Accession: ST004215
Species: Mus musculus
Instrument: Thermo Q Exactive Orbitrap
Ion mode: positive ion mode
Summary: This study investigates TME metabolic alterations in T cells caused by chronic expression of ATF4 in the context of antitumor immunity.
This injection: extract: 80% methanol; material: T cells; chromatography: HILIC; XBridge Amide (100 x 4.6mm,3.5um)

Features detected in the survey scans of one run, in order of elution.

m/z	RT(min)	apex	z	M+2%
165.1134	7.37	3.3e4	-	-
304.7421	7.37	3.1e4	-	-
168.0923	7.37	2.7e4	-	-
239.2114	7.40	5.9e5	1	-
100.1120	7.40	4.9e5	-	-
402.2114	7.40	2.7e5	-	-
136.1119	7.40	2.5e5	-	-
170.8541	7.40	9.3e4	-	-
125.1073	7.40	8.9e4	-	-
80.9478	7.40	8.8e4	-	-
152.1181	7.40	4.2e4	-	-
326.2429	7.40	3.9e4	-	-
168.0766	7.40	3.7e4	-	-
195.1490	7.40	3.5e4	-	-
262.7577	7.40	2.8e4	-	-
152.1434	7.43	7.4e4	-	-
172.8512	7.43	6.7e4	-	-
228.8126	7.43	4.6e4	-	-
188.8254	7.43	4.4e4	-	-
117.1136	7.43	4.2e4	-	-
210.1002	7.43	3.7e4	-	-
205.0969	7.45	2.5e5	-	-
318.1904	7.45	2.1e5	-	-
153.0898	7.45	7.8e4	-	-
130.0974	7.45	5.7e4	-	-
188.0703	7.45	5.1e4	-	-
180.9872	7.45	5.0e4	-	-
186.8281	7.45	4.9e4	-	-
122.0635	7.45	3.8e4	-	-
190.0860	7.45	2.8e4	-	-
222.0546	7.48	2.0e5	-	-
225.0717	7.48	1.3e5	-	-
234.9167	7.48	1.0e5	-	-
222.0049	7.48	7.0e4	-	-
146.1705	7.48	4.1e4	-	-
181.0282	7.51	6.6e5	-	-
393.2852	7.51	6.6e5	1	-
165.0508	7.51	3.9e5	1	-
241.0492	7.51	3.0e5	1	-
218.9429	7.51	2.7e5	-	-
202.9690	7.51	2.3e5	-	-
414.2145	7.51	2.1e5	-	-
200.0227	7.51	1.8e5	-	-
445.2326	7.51	1.1e5	-	-
206.0772	7.51	1.1e5	-	-
274.2371	7.51	6.6e4	-	-
132.1427	7.51	6.3e4	-	-
183.0612	7.51	5.0e4	-	-
196.9612	7.51	3.0e4	-	-
246.1810	7.54	1.5e5	-	-
260.2461	7.54	8.9e4	-	-
60.0640	7.54	6.3e4	-	-
140.0014	7.54	5.4e4	-	-
220.9410	7.54	4.0e4	-	-
206.0272	7.54	3.1e4	-	-
245.2331	7.54	3.0e4	-	-
198.7106	7.57	1.9e5	-	-
198.0870	7.57	1.5e5	-	-
176.1028	7.57	3.1e4	-	-
148.0967	7.60	4.2e5	1	-
188.1279	7.60	3.9e5	1	-
202.1547	7.60	3.2e5	-	-
61.0286	7.60	8.5e4	-	-
216.1953	7.60	3.9e4	-	-
326.2795	7.62	3.4e5	1	-
180.1017	7.62	1.2e5	-	-
132.0860	7.62	1.0e5	-	-
247.1662	7.62	7.4e4	-	-
146.1706	7.62	6.1e4	-	-
313.2480	7.62	3.8e4	-	-
214.1183	7.62	3.7e4	-	-
126.0913	7.62	3.7e4	-	-
286.2484	7.62	3.6e4	-	-
156.1382	7.62	3.5e4	-	-
105.0699	7.62	3.3e4	-	-
338.2792	7.62	3.2e4	-	-
135.0844	7.62	2.7e4	-	-
139.0501	7.65	6.7e5	1	-
225.1958	7.65	3.1e5	1	-
173.1646	7.65	1.3e5	-	-
223.1803	7.65	6.8e4	-	-
152.8882	7.65	3.9e4	-	-
216.1421	7.65	2.8e4	-	-
182.1174	7.65	2.4e4	-	-
160.9013	7.68	1.7e5	-	-
192.0394	7.68	1.2e5	-	-
208.1807	7.68	6.2e4	-	-
146.1589	7.68	6.0e4	-	-
252.1087	7.68	3.8e4	-	-
300.9454	7.68	3.8e4	-	-
435.3684	7.68	3.1e4	-	-
94.9296	7.71	2.0e5	-	-
208.0134	7.71	9.0e4	-	-
237.9785	7.71	7.5e4	-	-
176.8750	7.71	7.3e4	-	-
271.2012	7.71	5.9e4	-	-
138.9195	7.71	4.4e4	-	-
219.0973	7.71	3.9e4	-	-
203.1023	7.71	3.6e4	-	-
99.0916	7.71	3.2e4	-	-
128.9537	7.71	3.0e4	-	-
112.0756	7.71	3.0e4	-	-
212.1391	7.71	2.9e4	-	-
316.2721	7.74	2.3e5	2	-
132.0841	7.74	1.6e5	-	-
184.0453	7.74	5.7e4	-	-
176.0656	7.74	4.5e4	-	-
199.0388	7.74	4.1e4	-	-
161.9927	7.74	3.9e4	-	-
118.0716	7.74	3.4e4	-	-
195.1602	7.74	3.3e4	-	-
230.1860	7.74	3.3e4	-	-
184.1330	7.74	2.8e4	-	-
132.1099	7.76	1.9e5	-	-
517.4695	7.76	1.3e5	1	-
146.1710	7.76	7.0e4	-	-
631.5351	7.76	4.4e4	-	-
398.2405	7.76	4.2e4	-	-
342.1803	7.76	3.5e4	-	-
130.1423	7.76	3.4e4	-	-
133.0991	7.79	2.6e5	-	-
431.3867	7.79	4.3e4	-	-
231.2175	7.79	3.4e4	-	-
189.9875	7.82	4.0e5	-	-
205.9614	7.82	3.3e5	-	-
88.1120	7.82	1.7e5	-	-
319.0297	7.82	1.6e5	-	-
118.0819	7.82	1.3e5	-	-
356.9855	7.82	1.3e5	-	-
395.4098	7.82	1.3e5	-	-
174.0137	7.82	9.1e4	-	-
341.0113	7.82	8.8e4	-	-
273.2170	7.82	7.8e4	-	-
372.9594	7.82	7.3e4	-	-
156.1494	7.82	6.4e4	-	-
213.2071	7.82	5.5e4	-	-
106.0685	7.82	3.1e4	-	-
228.1704	7.85	1.4e5	-	-
386.2464	7.85	6.2e4	-	-
260.2216	7.85	5.2e4	-	-
345.2744	7.85	4.6e4	-	-
205.1181	7.85	3.6e4	-	-
314.2068	7.85	3.6e4	-	-
256.1748	7.85	3.5e4	-	-
123.0791	7.85	2.8e4	-	-
132.0968	7.88	6.3e5	-	-
373.3059	7.88	1.5e5	2	-
160.0755	7.88	1.2e5	-	-
177.1022	7.88	1.1e5	-	-
302.2565	7.88	6.6e4	-	-
315.7799	7.88	6.2e4	-	-
330.2929	7.88	5.5e4	-	-
301.2116	7.88	4.0e4	-	-
204.1421	7.88	3.6e4	-	-
116.1069	7.88	3.5e4	-	-
148.0602	7.88	3.4e4	-	-
189.0868	7.88	2.8e4	-	-
309.2642	7.90	2.8e5	2	-
359.2902	7.90	1.7e5	2	-
215.1752	7.90	1.0e5	-	-
255.1700	7.90	9.4e4	-	-
263.9200	7.90	6.4e4	-	-
247.9460	7.90	5.2e4	-	-
441.3920	7.90	5.0e4	-	-
305.1855	7.90	4.7e4	-	-
244.1903	7.90	4.0e4	-	-
299.2323	7.90	3.6e4	-	-
337.8519	7.90	3.2e4	-	-
321.8781	7.90	3.0e4	-	-
229.1908	7.93	3.6e5	-	-
284.2328	7.93	1.7e5	-	-
361.3572	7.93	1.5e5	1	-
236.1489	7.93	1.5e5	-	-
397.3337	7.93	8.6e4	-	-
128.1068	7.93	8.6e4	-	-
311.2325	7.93	7.4e4	-	-
298.2484	7.93	6.4e4	-	-
225.2322	7.93	5.9e4	-	-
213.1595	7.93	5.7e4	-	-
283.2013	7.93	5.3e4	-	-
169.0606	7.93	2.9e4	-	-
132.0975	7.96	6.6e5	-	-
366.2980	7.96	2.4e5	2	-
172.1694	7.96	1.6e5	-	-
132.1197	7.96	1.3e5	-	-
252.2430	7.96	1.2e5	-	-
304.2113	7.96	1.2e5	-	-
102.0913	7.96	1.1e5	-	-
213.1959	7.96	1.1e5	-	-
211.1802	7.96	9.5e4	-	-
183.1492	7.96	8.5e4	-	-
250.1911	7.96	7.7e4	-	-
166.0724	7.96	5.4e4	-	-
139.0974	7.96	4.4e4	-	-
272.1499	7.96	4.2e4	-	-
227.2479	7.96	4.2e4	-	-
142.1223	7.96	3.5e4	-	-
120.1018	7.96	3.0e4	-	-
137.0459	7.96	2.4e4	-	-
241.1906	7.99	3.4e5	-	-
